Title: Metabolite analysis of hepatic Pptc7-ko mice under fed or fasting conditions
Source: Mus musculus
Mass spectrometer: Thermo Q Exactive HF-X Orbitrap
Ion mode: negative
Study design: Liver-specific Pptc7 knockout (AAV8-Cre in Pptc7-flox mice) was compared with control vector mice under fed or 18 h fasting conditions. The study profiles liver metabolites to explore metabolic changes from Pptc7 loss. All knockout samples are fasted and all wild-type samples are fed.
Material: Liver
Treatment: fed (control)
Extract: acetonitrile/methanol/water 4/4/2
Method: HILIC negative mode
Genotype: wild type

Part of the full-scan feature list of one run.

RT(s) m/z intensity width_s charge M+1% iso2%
376 116.927 3.0e6 14 - - -
376 136.990 1.6e6 45 - - -
376 116.933 1.5e6 6 - - -
378 85.003 2.1e6 4 - - -
378 190.054 2.3e6 23 - - -
378 91.029 1.3e6 4 - - -
380 765.526 5.3e6 25 - - -
380 103.039 2.1e6 31 - - -
381 162.981 2.3e6 341 - - -
381 116.933 1.3e6 4 - - -
381 489.277 6.8e5 24 - - -
382 848.541 1.0e6 19 - - -
383 192.069 1.1e6 42 - - -
383 85.003 2.1e6 7 - - -
383 98.024 1.4e6 13 - - -
383 530.279 1.3e6 62 - - -
383 846.523 6.3e5 28 - - -
384 768.546 3.1e6 20 1 21 -
384 116.927 2.6e6 5 - - -
384 760.492 2.5e6 20 1 47 -
384 485.282 1.2e6 62 1 38 -
384 513.524 6.2e5 8 - - -
386 135.970 3.3e6 35 - - -
387 98.024 1.8e6 3 - - -
388 116.927 2.7e6 18 - - -
388 116.933 1.6e6 8 - - -
389 199.996 2.0e6 59 - - -
389 954.534 6.7e5 13 1 52 -
389 844.511 2.6e6 16 1 53 -
389 93.008 1.2e6 53 - - -
389 820.511 1.1e6 11 1 47 -
389 936.474 7.2e5 15 1 55 32
391 91.029 1.2e6 9 - - -
392 85.003 2.1e6 10 - - -
392 119.975 1.8e6 57 - - -
394 191.019 1.5e6 106 - - -
394 736.492 3.3e6 13 1 49 -
394 98.024 2.6e6 9 - - -
397 197.031 2.8e6 26 - - -
398 71.013 2.7e6 101 - - -
399 723.479 7.6e5 24 - - -
400 204.066 1.4e6 22 - - -
400 276.943 5.8e5 24 - - -
401 116.024 1.8e6 22 - - -
401 256.019 1.2e6 52 - - -
401 91.029 1.2e6 6 - - -
401 179.034 1.1e6 44 - - -
401 347.134 6.1e5 22 - - -
402 156.066 6.8e5 20 - - -
402 166.053 6.6e5 35 - - -
402 572.805 9.0e5 22 - - -
403 85.003 1.9e6 14 - - -
404 116.024 1.7e6 5 - - -
404 91.029 1.0e6 3 - - -
405 268.155 8.8e5 10 - - -
405 148.906 7.1e5 27 - - -
405 116.927 2.6e6 15 - - -
405 712.492 2.2e6 11 1 42 -
406 796.511 9.6e5 9 1 47 -
407 313.931 1.1e6 50 - - -
408 178.017 4.0e6 26 - - -
408 84.950 3.7e6 127 - - -
408 135.970 2.6e6 13 - - -
408 237.091 2.2e6 21 1 10 -
408 516.282 1.3e6 4 - - -
408 513.272 6.5e5 15 - - -
409 91.029 1.0e6 5 - - -
410 512.268 1.9e6 17 - - -
410 194.988 6.2e5 59 - - -
410 524.278 1.2e6 28 - - -
410 167.931 6.7e5 38 - - -
411 207.993 3.1e6 11 2 18 -
411 136.990 1.6e6 43 - - -
412 255.018 3.9e6 153 - - -
412 483.096 2.8e6 9 1 25 -
412 114.935 2.6e6 5 - - -
412 208.934 7.2e5 38 - - -
412 141.123 6.7e5 6 - - -
412 233.153 6.6e5 4 - - -
413 235.953 4.0e6 46 - - -
413 156.000 3.5e6 335 - - -
413 452.278 1.9e6 26 - - -
413 85.003 1.8e6 4 - - -
413 103.039 1.5e6 19 - - -
413 148.969 7.2e5 36 - - -
414 516.288 2.0e6 15 - - -
415 349.076 1.0e6 8 - - -
415 500.278 9.9e5 30 - - -
415 480.309 8.5e5 31 - - -
415 946.579 8.2e5 9 - - -
415 154.875 7.2e5 7 - - -
415 146.849 6.4e5 8 - - -
415 209.045 6.1e5 32 - - -
415 478.294 5.9e5 29 - - -
415 85.003 2.0e6 2 - - -
415 116.024 1.8e6 13 - - -
415 268.077 1.7e6 8 - - -
416 135.030 6.1e5 8 - - -
416 156.998 2.4e6 335 - - -
416 87.008 1.6e6 73 - - -
416 91.029 1.3e6 8 - - -
416 214.913 8.0e5 27 - - -
417 174.954 3.6e6 31 - - -
417 98.024 1.9e6 15 - - -
417 155.946 1.2e6 30 1 16 -
417 156.943 8.7e5 25 - - -
417 233.978 8.4e5 31 1 24 -
419 339.078 6.4e5 20 - - -
420 909.550 2.0e6 5 1 55 -
420 867.549 1.2e6 8 - - -
420 892.607 4.9e6 7 1 53 21
420 890.592 3.5e6 7 1 54 -
420 162.022 2.8e6 14 1 8 5
420 176.038 1.4e6 14 1 16 -
421 98.024 1.8e6 2 - - -
422 794.571 7.5e5 7 1 53 -
422 790.538 4.2e6 8 1 39 16
422 170.996 3.4e6 14 - - -
422 881.519 2.5e6 4 1 51 -
422 847.560 2.3e6 7 1 49 26
422 144.001 1.4e6 22 - - -
422 862.560 1.1e6 8 1 52 -
422 229.155 1.1e6 7 - - -
422 174.012 8.8e5 35 - - -
422 871.534 8.6e5 4 1 44 -
422 889.574 7.5e5 9 - - -
422 293.176 5.8e5 15 1 29 -
423 766.539 3.7e6 7 1 45 -
423 838.561 3.4e6 8 1 60 -
423 823.561 1.8e6 7 1 43 -
423 843.549 8.8e5 8 - - -
423 124.987 7.6e5 28 - - -
423 146.027 1.3e6 13 - - -
423 147.029 7.4e5 89 - - -
424 98.024 2.0e6 8 - - -
424 137.986 1.2e6 97 - - -
424 130.930 7.8e5 42 - - -
424 149.944 5.9e5 81 - - -
425 71.013 2.5e6 11 - - -
425 175.024 1.7e6 9 1 8 -
425 91.029 1.1e6 8 - - -
425 855.503 9.1e5 5 1 46 -
425 825.575 8.0e5 8 1 33 -
425 148.906 8.0e5 14 - - -
425 144.066 5.1e6 16 1 7 -
425 768.554 1.6e6 9 1 45 -
425 827.594 9.4e5 5 - - -
426 814.561 5.3e6 5 1 51 -
426 770.571 1.8e6 5 1 47 18
426 116.933 1.5e6 8 - - -
426 147.946 1.4e6 62 - - -
426 740.524 9.4e5 6 1 48 -
426 799.561 5.2e6 4 1 48 -
426 859.531 5.2e6 6 1 46 -
426 819.550 2.6e6 5 1 44 -
426 802.559 1.2e6 5 1 57 -
426 821.562 1.1e6 5 1 42 -
426 804.577 7.7e5 4 1 37 -
426 830.591 6.3e5 5 1 51 28
427 790.563 3.1e6 4 1 47 -
427 861.548 2.3e6 4 - - -
428 145.050 3.9e6 24 1 8 -
428 898.579 2.0e6 6 1 57 -
428 792.576 2.0e6 5 1 49 -
428 174.961 7.4e5 7 - - -
429 233.924 2.7e6 7 1 10 9
429 292.946 2.3e6 7 - - -
429 234.921 1.8e6 7 - - -
429 370.868 1.1e6 7 1 32 20
429 330.069 6.9e5 6 - - -
429 349.076 3.4e6 4 1 12 -
429 235.953 2.6e6 7 - - -
429 116.024 2.3e6 13 - - -
429 135.030 1.0e6 5 - - -
429 311.901 7.5e5 6 - - -
429 140.985 7.5e5 9 - - -
429 294.888 5.9e5 6 - - -
430 292.891 4.3e6 6 - - -
430 310.902 3.9e6 6 - - -
430 352.051 9.9e5 5 - - -
430 254.906 8.3e5 7 - - -
430 293.891 8.2e5 6 - - -
430 314.873 6.2e5 7 1 23 -
430 312.898 6.0e5 6 - - -
430 315.927 5.8e5 8 - - -
431 91.029 1.5e6 5 - - -
431 148.906 1.2e6 12 - - -
431 374.894 1.2e6 7 1 24 16
431 434.861 8.5e5 6 1 35 -
432 314.928 3.0e6 7 - - -
432 336.909 9.6e5 8 - - -
432 276.943 6.5e5 9 - - -
432 313.931 6.5e5 7 - - -
432 474.853 6.2e5 6 1 27 -
432 254.961 2.4e6 10 - - -
432 91.029 1.4e6 3 - - -
432 146.849 9.1e5 11 - - -
432 396.930 7.9e5 7 1 25 -
432 289.896 7.9e5 10 - - -
432 414.887 7.8e5 7 - - -
432 147.079 6.5e5 3 - - -
433 116.933 2.0e6 12 - - -
433 244.897 1.3e6 8 - - -
433 305.012 5.9e5 13 - - -
434 254.949 6.5e5 10 - - -
435 140.985 8.7e5 9 - - -
435 225.994 6.5e5 10 - - -
435 157.871 6.1e5 14 - - -
436 116.024 2.2e6 9 - - -
436 91.029 1.4e6 10 - - -
437 124.001 3.1e6 50 - - -
437 305.023 3.0e6 11 1 8 -
437 271.940 1.8e6 10 - - -
437 219.977 1.3e6 8 - - -
437 155.873 1.1e6 14 - - -
437 387.026 1.0e6 10 - - -
437 116.971 8.3e5 11 - - -
437 473.145 8.1e5 10 - - -
437 435.947 6.0e5 8 - - -
438 234.975 3.4e6 16 - - -
438 218.958 3.4e6 16 - - -
438 299.006 3.3e6 28 1 8 -
438 317.976 3.1e6 7 1 6 -
438 283.028 2.0e6 7 1 15 13
438 381.009 1.4e6 5 1 8 -
438 236.971 1.2e6 15 - - -
438 184.009 1.2e6 29 1 10 14
438 148.906 1.1e6 9 - - -
438 238.948 8.0e5 12 - - -
438 399.979 7.4e5 5 - - -
438 158.988 6.6e5 37 - - -
438 463.012 6.1e5 5 - - -
439 127.000 1.7e6 13 - - -
439 141.123 1.2e6 6 - - -
440 102.019 1.7e6 15 - - -
440 236.977 1.0e6 22 1 20 -
440 892.606 3.9e6 3 1 54 20
440 890.591 2.9e6 3 1 51 -
440 888.575 8.7e5 3 1 45 -
441 868.606 4.1e6 3 1 44 -
441 79.956 2.2e6 2 - - -
441 946.578 1.3e6 3 1 53 26
441 862.560 8.0e5 3 1 54 -
441 867.549 7.7e5 3 1 70 23
441 374.245 7.5e5 38 - - -
441 847.560 7.3e5 3 1 53 -
442 790.539 2.7e6 3 1 55 20
442 102.019 1.8e6 10 - - -
442 166.017 6.3e5 8 - - -
442 327.233 6.1e5 36 - - -
442 141.048 5.8e5 12 - - -
443 151.060 3.2e6 8 1 5 -
443 766.539 2.4e6 3 1 42 -
443 125.994 2.3e6 7 - - -
443 116.933 1.4e6 7 - - -
443 106.980 1.2e6 3 - - -
443 125.990 8.1e5 7 - - -
443 215.022 6.4e5 6 - - -
443 295.130 6.2e5 6 1 20 -
443 838.560 2.8e6 3 1 50 -
443 922.579 1.0e6 3 1 40 -
443 870.619 9.8e5 5 1 48 -
444 209.968 4.2e6 7 - - -
444 768.553 8.5e5 3 1 34 -
445 844.607 5.0e6 3 1 50 21
445 387.202 1.3e6 3 1 20 -
445 106.980 1.2e6 2 - - -
445 770.570 7.6e5 3 1 39 -
445 814.561 2.6e6 4 1 51 -
445 190.035 1.5e6 16 - - -
446 742.539 3.8e6 4 1 42 -
446 229.044 1.5e6 7 - - -
446 819.549 9.2e5 4 1 46 -
446 319.140 8.6e5 7 1 19 -
446 799.561 8.4e5 3 1 40 -
446 133.050 7.6e5 6 - - -
446 137.986 6.9e5 9 - - -
446 74.024 6.2e5 12 - - -
446 226.012 2.7e6 13 1 7 32
446 898.579 1.3e6 4 1 50 -
448 790.561 1.9e6 2 1 48 -
448 143.020 1.3e6 37 - - -
448 217.035 9.3e5 6 - - -
448 792.575 1.4e6 3 1 39 13
449 85.003 2.4e6 43 - - -
449 99.008 1.8e6 22 - - -
449 84.950 1.4e6 11 - - -
449 111.008 1.3e6 16 - - -
449 141.127 7.4e5 6 - - -
450 116.024 2.7e6 22 - - -
450 135.970 2.2e6 32 - - -
450 140.907 2.2e6 13 - - -
450 146.849 1.1e6 15 - - -
450 158.938 1.1e6 13 - - -
450 305.012 6.0e5 20 - - -
450 91.029 1.3e6 7 - - -
451 834.529 1.3e6 7 1 45 -
451 68.013 1.5e6 116 - - -
452 91.029 1.3e6 2 1 8 -
452 148.969 1.1e6 34 - - -
453 127.000 1.7e6 9 - - -
453 810.529 8.9e5 9 1 44 -
453 806.498 8.3e5 8 1 38 29
453 243.062 2.4e6 7 1 9 -
453 141.123 1.9e6 11 - - -
453 147.079 9.5e5 11 - - -
454 147.962 6.4e5 28 - - -
455 116.933 2.4e6 31 - - -
455 248.973 2.1e6 40 - - -
456 197.962 1.3e6 36 - - -
456 126.904 6.8e5 7 - - -
457 761.581 6.8e5 6 1 47 -
458 319.139 1.6e6 5 1 16 -
458 167.931 1.3e6 31 - - -
458 91.029 1.4e6 13 - - -
458 141.046 8.0e5 34 - - -
460 94.980 2.0e6 12 - - -
460 524.278 1.1e6 4 1 37 -
460 261.029 9.4e5 7 - - -
460 267.046 6.0e5 6 - - -
460 188.017 4.1e6 7 1 5 -
460 229.069 1.3e6 5 - - -
460 500.278 1.1e6 3 1 25 -
460 626.346 7.7e5 6 1 37 -
460 277.056 6.3e5 6 - - -
461 146.907 4.4e6 28 1 4 46
461 140.984 6.7e5 3 - - -
461 155.873 2.3e6 30 - - -
461 157.871 1.3e6 29 - - -
461 602.346 9.7e5 5 1 39 20
462 140.907 1.6e6 5 - - -
462 215.053 1.1e6 4 - - -
463 120.037 1.3e6 53 - - -
463 98.948 8.8e5 32 - - -
464 181.050 5.1e6 3 1 9 -
464 89.007 2.9e6 2 - - -
465 280.067 1.7e6 11 - - -
465 242.078 1.1e6 6 - - -
465 329.016 5.9e5 5 - - -
465 476.278 5.8e5 3 - - -
465 263.040 4.6e6 11 - - -
465 281.051 4.2e6 11 1 13 -
465 172.030 2.0e6 8 - - -
465 231.036 1.9e6 13 1 14 -
465 205.962 1.4e6 11 - - -
465 279.233 1.0e6 51 - - -
466 425.065 6.3e5 6 - - -
467 89.229 2.7e6 6 - - -
467 524.278 1.6e6 4 - - -
467 389.037 7.9e5 7 - - -
467 403.070 6.6e5 8 - - -
468 186.045 5.1e6 4 - - -
468 307.034 4.4e6 5 1 11 -
468 222.011 3.1e6 4 - - -
468 313.051 2.9e6 4 1 12 -
468 293.033 2.9e6 3 - - -
468 217.011 2.6e6 5 - - -
468 261.046 2.5e6 8 - - -
468 212.834 1.3e6 14 - - -
468 419.048 9.0e5 6 - - -
468 221.222 7.2e5 4 - - -
468 277.024 3.8e6 6 1 8 -
468 148.990 3.1e6 8 - - -
468 291.057 2.8e6 7 1 11 -
468 298.989 2.6e6 4 - - -
468 185.011 2.4e6 9 - - -
468 584.356 1.5e6 4 1 30 -
468 177.956 1.4e6 7 - - -
468 146.982 1.3e6 8 - - -
468 214.832 1.2e6 18 - - -
468 88.636 1.2e6 3 - - -
468 82.029 1.2e6 7 - - -
468 500.278 1.1e6 3 - - -
468 88.595 1.1e6 5 - - -
468 326.005 1.0e6 7 - - -
468 283.041 9.0e5 7 - - -
468 99.925 8.6e5 6 - - -
468 179.954 7.2e5 4 - - -
468 395.054 7.1e5 4 - - -
468 608.356 6.8e5 6 - - -
469 89.413 9.7e5 4 - - -
469 247.013 5.1e6 10 - - -
469 243.968 3.6e6 8 - - -
469 88.595 7.4e5 6 - - -
469 89.455 6.5e5 5 - - -
470 88.980 3.4e6 4 - - -
470 116.024 2.3e6 7 - - -
470 478.293 1.0e6 4 - - -
471 171.014 1.5e6 14 - - -
471 99.008 2.2e6 14 - - -
471 476.278 6.6e5 3 - - -
471 269.050 5.9e5 4 - - -
472 582.377 3.4e6 4 1 33 6
472 114.030 2.5e6 3 - - -
472 262.989 1.4e6 13 - - -
472 580.362 1.3e6 5 1 29 -
472 102.019 1.2e6 14 - - -
472 508.340 1.1e6 6 1 25 -
472 452.278 4.6e6 4 1 26 -
472 148.906 1.4e6 4 - - -
